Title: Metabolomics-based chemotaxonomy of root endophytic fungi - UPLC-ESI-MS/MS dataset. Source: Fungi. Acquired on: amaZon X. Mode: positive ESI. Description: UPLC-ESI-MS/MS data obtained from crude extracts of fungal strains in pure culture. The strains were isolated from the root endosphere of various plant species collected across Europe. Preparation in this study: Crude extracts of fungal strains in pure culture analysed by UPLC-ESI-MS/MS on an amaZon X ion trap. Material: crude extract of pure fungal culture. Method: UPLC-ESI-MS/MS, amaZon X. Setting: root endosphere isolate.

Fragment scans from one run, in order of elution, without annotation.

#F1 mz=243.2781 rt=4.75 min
big peaks | 216.085	200.022	172.067
mid-size peaks | 226.076	218.022	217.052	190.068	174.086	173.059
small peaks | 225.087	224.022	223.053	217.153	197.171	185.147	184.115	159.147	137.022

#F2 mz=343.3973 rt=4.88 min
big peaks | 313.122	307.146	279.068	261.110	251.176	239.070	225.129	223.974	223.071	221.124	213.072	209.186	207.106	195.049	193.066	183.086	181.094	169.103

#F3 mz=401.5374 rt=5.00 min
big peaks | 248.057
mid-size peaks | 383.172	371.092	249.037
small peaks | 385.170	384.164	374.085	372.121	365.124	357.173	354.134	353.110	216.057

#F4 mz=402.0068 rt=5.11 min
big peaks | 385.144	383.175	248.044
mid-size peaks | 384.060	382.120	374.127	372.062	371.069	370.027	368.015	365.191	353.059	352.093	339.043	316.094	305.982
small peaks | 400.166	359.061

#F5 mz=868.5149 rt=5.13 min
big peaks | 866.580
mid-size peaks | 723.432	722.403
small peaks | 866.949	851.467	850.468	724.437	415.320	414.325

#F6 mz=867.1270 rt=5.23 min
big peaks | 722.359	721.353	720.373
mid-size peaks | 850.502	723.398	414.332	413.288	412.296
small peaks | 864.503	415.445	413.758	396.268	394.252

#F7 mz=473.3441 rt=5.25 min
big peaks | 456.311	455.220	437.224
mid-size peaks | 457.226	454.201	428.167	419.224	409.126	294.140	292.077	291.130
small peaks | 439.246	411.368	401.146	394.162	289.083	273.238	249.141

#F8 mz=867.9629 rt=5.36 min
big peaks | 723.384	722.404	414.301
mid-size peaks | 415.353
small peaks | 850.564	850.388	724.313	577.485	576.322	396.392	380.307	378.339

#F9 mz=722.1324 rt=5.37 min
big peaks | 720.347	577.324	576.307	414.340
mid-size peaks | 578.313	415.359
small peaks | 705.354	704.468	690.053	677.008	671.942	612.709	416.287	412.310	398.232	396.336	378.314	268.082

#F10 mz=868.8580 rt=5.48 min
big peaks | 866.568	851.423	850.481	724.433	723.415	722.443
mid-size peaks | 852.531	415.333	414.354
small peaks | 851.626	849.784	848.405	416.352	398.330	397.373	396.306	379.363	378.298

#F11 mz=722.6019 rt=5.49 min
big peaks | 720.382	705.381	704.374	577.344	576.295	414.314
mid-size peaks | 706.239	609.184	574.305	551.195	416.279	415.298	398.392
small peaks | 703.299	465.053	416.409	396.353	378.269

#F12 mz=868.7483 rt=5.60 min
big peaks | 866.539	851.474	850.479
mid-size peaks | 723.453	722.378
small peaks | 852.473	724.406	708.384	707.352	706.509	414.336	399.415	398.324	396.289

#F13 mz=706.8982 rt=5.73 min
big peaks | 561.339	560.275	399.324	398.301
mid-size peaks | 562.383	384.178
small peaks | 429.365	426.209	400.428	383.366

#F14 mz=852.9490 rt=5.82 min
big peaks | 708.419	707.394	706.414	398.371
mid-size peaks | 399.360
small peaks | 850.452	709.475

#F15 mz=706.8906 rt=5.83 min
big peaks | 561.338	560.322	399.291	398.279
mid-size peaks | 563.296	562.349
small peaks | 400.381	381.342	380.298

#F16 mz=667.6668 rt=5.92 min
big peaks | 608.184	607.194	589.174
mid-size peaks | 590.167
small peaks | 609.195	591.202	572.300	571.236	472.210	455.142	454.247	436.271	408.186	344.147	292.151

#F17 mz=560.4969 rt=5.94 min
big peaks | 544.091	543.221	542.215	541.156	534.107	531.114	488.150	399.368	398.319
mid-size peaks | 547.077	530.102	526.095	516.099	514.170	502.171	499.022	429.130	416.100

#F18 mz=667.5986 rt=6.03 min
big peaks | 608.218	607.182	589.246
mid-size peaks | 650.167	649.150	648.183	590.189	454.201
small peaks | 651.277	609.216	606.263	591.185	571.237	473.207	472.166	455.181	436.181	426.184

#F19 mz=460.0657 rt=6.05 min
big peaks | 443.210	442.219	441.251
mid-size peaks | 440.294	424.202	423.251
small peaks | 444.224	430.203	425.226	422.206	405.248	343.235	325.101	247.012	235.162	220.149	173.148	156.101

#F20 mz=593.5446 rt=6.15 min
big peaks | 563.224	550.244	549.273	531.291	489.257
mid-size peaks | 576.132	575.187	532.223	519.326	490.238	477.284	412.145
small peaks | 505.206	465.283	463.235	459.230	445.318	440.111

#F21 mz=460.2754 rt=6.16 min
big peaks | 443.209	442.263	441.257	440.239	423.275
mid-size peaks | 444.193	425.237	424.213	422.179	405.221	283.184
small peaks | 429.264	414.384	393.239	331.211	311.195	301.183	285.159

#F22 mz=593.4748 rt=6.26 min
big peaks | 563.254	549.270	531.265	489.280
mid-size peaks | 576.228	575.234	564.220	550.268	533.191	532.211	519.286	490.247	465.239	463.246	459.261	445.238
small peaks | 478.251	477.259

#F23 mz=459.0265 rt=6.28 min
big peaks | 441.253	439.231	423.247
mid-size peaks | 442.278	440.232	424.251	421.207	413.270	405.282	283.171
small peaks | 411.188	361.169	360.942	359.192	325.160	307.148	303.078	287.126

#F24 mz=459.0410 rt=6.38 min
big peaks | 441.248	440.230	439.249	421.236
mid-size peaks | 442.256	423.234	422.246	413.271	411.220	405.265	403.235	371.164
small peaks | 424.204	393.224	385.208	343.185	329.224	327.114

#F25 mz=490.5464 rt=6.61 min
big peaks | 473.232	472.204	455.219	454.219
mid-size peaks | 474.190	456.198	437.255	436.276	307.108
small peaks | 428.215	427.149	426.190	412.286	411.231	409.180	353.074	320.115	289.165

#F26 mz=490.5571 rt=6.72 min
big peaks | 474.199	473.254	472.214	471.236	456.192	454.215	453.259
mid-size peaks | 455.246	438.205	437.320	436.229	435.312	281.089
small peaks | 444.220	374.282	355.145	320.255	307.200

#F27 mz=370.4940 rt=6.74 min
big peaks | 154.161	123.159
mid-size peaks | 353.108	352.007	351.206	217.058	215.112
small peaks | 368.084	325.275	323.679	307.233	285.182	259.093	249.275	220.902	155.084	149.097	116.085

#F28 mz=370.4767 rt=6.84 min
big peaks | 323.049
mid-size peaks | 353.259	352.103	351.285	323.994	307.084	123.096
small peaks | 333.322	325.237	308.114	306.151	299.093	217.999	217.190	214.165	171.147	154.200	139.115

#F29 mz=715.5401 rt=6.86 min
big peaks | 538.194
mid-size peaks | 698.262	696.170	539.204
small peaks | 713.282	699.053	697.207	695.309	685.076	683.169	656.180	655.302	654.185	545.229	540.149	520.318	481.171	457.274

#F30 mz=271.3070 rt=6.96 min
big peaks | 253.243	252.095	251.093	230.115	215.084	214.142	209.131	190.085	186.177	183.084	171.116
mid-size peaks | 250.741	242.023	217.277	213.021	211.096	163.178	117.084

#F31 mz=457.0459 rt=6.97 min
big peaks | 439.233	438.193	437.249	421.237
mid-size peaks | 440.224	422.244	419.254	409.235	401.262	357.229	299.127
small peaks | 420.231	403.284	395.209	339.176	305.244	297.092	253.131

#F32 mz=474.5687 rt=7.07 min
big peaks | 458.200	457.197	456.198	438.184
mid-size peaks | 455.270	440.228	439.219	428.272	410.227	396.262	390.193	319.136	291.142
small peaks | 420.195	414.163	372.177	309.141	292.186

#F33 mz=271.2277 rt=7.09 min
big peaks | 257.009	253.138	252.039	251.106	235.234	230.022	224.947	223.140	214.128	211.084	210.195	209.078	196.960	165.053	163.115	160.036	159.123	156.991

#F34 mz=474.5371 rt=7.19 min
big peaks | 456.241	438.221
mid-size peaks | 457.238	439.259	428.262	410.227
small peaks | 458.214	440.264	429.198	421.176	420.183	411.166	396.196	337.166	319.200	309.183	292.102	291.191

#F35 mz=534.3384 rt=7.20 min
big peaks | 475.180	474.193	456.227
mid-size peaks | 457.201
small peaks | 517.252	516.262	492.197	491.164	474.863	473.268	455.255	439.242	438.191	434.256	430.296	390.188	372.216

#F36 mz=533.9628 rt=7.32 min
big peaks | 490.168	474.211	472.204	456.213	454.208
mid-size peaks | 525.084	517.287	515.221	514.263	491.186	488.160	475.261	473.164	457.264	436.217	390.229
small peaks | 516.137	455.155

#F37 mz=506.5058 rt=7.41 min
big peaks | 489.181	488.180	272.049
mid-size peaks | 490.178	470.197
small peaks | 487.301	471.189	458.174	453.212	452.190	391.233	390.195	372.209	273.158	258.100	257.128	254.089	240.108

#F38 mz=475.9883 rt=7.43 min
big peaks | 459.223	458.219	457.237	456.228	440.258	439.266	438.221
mid-size peaks | 441.204	431.340	428.335	422.279	421.214	412.254	376.201	360.171
small peaks | 429.199	410.280	399.211

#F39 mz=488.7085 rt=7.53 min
big peaks | 472.154	471.244	470.199	469.274	454.177
mid-size peaks | 453.147	452.227	444.235	442.277	427.186	426.242	424.208	390.206	372.162	343.185	333.114	319.121	307.140

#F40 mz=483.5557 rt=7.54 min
big peaks | 467.222	465.192	464.245	457.111	341.185	321.224
mid-size peaks | 466.185	448.067	447.297	446.208	441.132	397.291	347.130	333.107	329.181	305.088	303.218
small peaks | 428.212

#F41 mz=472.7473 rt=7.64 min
big peaks | 455.213	454.199	436.214
mid-size peaks | 456.204	444.242	437.225	426.251
small peaks | 445.238	438.245	428.274	427.230	414.176	412.173	410.253	408.201	307.172	292.172	289.115

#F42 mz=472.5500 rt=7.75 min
big peaks | 455.191	454.204	436.183
mid-size peaks | 456.162	444.213	437.201	426.213
small peaks | 453.301	445.208	438.260	428.204	427.190	416.134	414.172	412.151	408.163	292.161	291.104

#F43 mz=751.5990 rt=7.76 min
big peaks | 749.320	734.182	733.287	732.224	731.335	388.192	387.178
mid-size peaks | 736.317	735.184	719.173	717.217	714.331	706.217	691.241	689.179	508.139	419.326	399.148

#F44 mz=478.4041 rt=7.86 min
big peaks | 460.252	442.249
mid-size peaks | 461.245	443.252	424.251
small peaks | 462.250	459.245	425.278	417.323	415.284	414.232	391.205

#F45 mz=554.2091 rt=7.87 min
big peaks | 535.197	496.162	495.156	494.162
mid-size peaks | 552.162	537.167	536.227	534.277	517.114	513.254	512.174	493.287	466.202
small peaks | 538.193	526.180	518.092	427.169	393.271

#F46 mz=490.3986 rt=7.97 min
big peaks | 472.218	454.202
mid-size peaks | 473.176	455.237	444.260	436.239
small peaks | 474.200	471.192	442.173	437.221	431.267	430.268	427.209	426.186	411.210	320.176	307.196	292.091

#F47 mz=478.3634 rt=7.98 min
big peaks | 460.224	459.252
mid-size peaks | 461.217	442.257	441.247	424.263	417.292
small peaks | 448.238	447.203	443.263	433.356	419.281	418.171	405.210	391.262	377.204	375.078	333.246

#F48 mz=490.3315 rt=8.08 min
big peaks | 473.189	472.202	454.219
mid-size peaks | 471.250	470.281	455.222
small peaks | 474.192	453.063	445.188	444.255	437.250	436.197	431.277	430.238	429.272	426.269	333.185	325.161

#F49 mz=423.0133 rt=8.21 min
big peaks | 405.221	403.255
mid-size peaks | 404.174	393.246	387.194	385.218	377.248	361.265	335.130	283.153	281.091	241.063
small peaks | 406.180	391.204	381.255	323.275	317.135	309.181

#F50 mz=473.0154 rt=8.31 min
big peaks | 456.204	455.197	454.226	402.208	384.189
mid-size peaks | 438.223	436.194	428.282	356.182	229.163
small peaks | 453.322	437.258	426.230	414.218	412.211	410.215	396.207	358.192

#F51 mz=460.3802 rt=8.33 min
big peaks | 444.173	443.225	442.213
mid-size peaks | 441.283	426.175	425.246	424.239
small peaks | 432.253	423.212	417.303	416.214	414.139	407.282	399.205	398.203	397.152	396.123	279.163

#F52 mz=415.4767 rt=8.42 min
big peaks | 295.043	119.137
mid-size peaks | 397.186	277.063	133.109
small peaks | 398.135	296.081	279.125	259.038	251.096	247.069	151.092	145.061	127.079	120.152

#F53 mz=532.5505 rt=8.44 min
big peaks | 473.191	472.211
mid-size peaks | 514.199	490.207	454.211
small peaks | 515.185	496.199	491.227	455.209	436.206	426.307	411.177	397.149	307.168	235.123

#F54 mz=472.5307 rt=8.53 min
big peaks | 455.201	454.203
mid-size peaks | 456.191	436.199	426.210
small peaks | 438.243	437.240	428.230	427.216	414.222	413.243	412.172	408.222	344.126	317.083	307.169	292.131	289.116

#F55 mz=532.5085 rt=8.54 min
big peaks | 473.186	472.194
mid-size peaks | 514.234	490.224	454.220
small peaks | 515.193	496.122	491.205	474.219	455.231	437.209	436.192	426.251

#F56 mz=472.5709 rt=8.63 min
big peaks | 456.206	454.201
mid-size peaks | 455.181	438.266	436.209
small peaks | 444.335	437.201	432.225	428.249	427.252	426.211	414.239	412.261	410.215	409.226	408.229	307.086	289.142

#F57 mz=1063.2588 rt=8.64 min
big peaks | 529.083	472.211	454.230
mid-size peaks | 532.197	530.129
small peaks | 1003.142	1002.780	1002.305	1001.357	1000.241	963.330	903.257	782.153	514.204	490.210	436.177	426.251	408.249

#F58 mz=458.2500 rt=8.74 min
big peaks | 441.242	440.240	412.237
mid-size peaks | 439.237	422.211	413.242
small peaks | 442.214	438.188	430.176	423.252	415.225	414.250	397.241	364.182	293.135	275.197	240.058	181.149

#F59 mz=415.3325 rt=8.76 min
big peaks | 295.027	119.102
mid-size peaks | 397.448	397.064	396.240	277.057	247.012	133.119	127.043	120.073
small peaks | 395.314	372.255	356.114	345.116	279.210	279.007	262.022	259.045

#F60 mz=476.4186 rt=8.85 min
big peaks | 459.220	458.232	457.293
mid-size peaks | 440.216	258.104
small peaks | 460.199	456.316	441.217	439.281	432.282	417.322	415.342	414.246	413.228	412.267	403.246	240.097
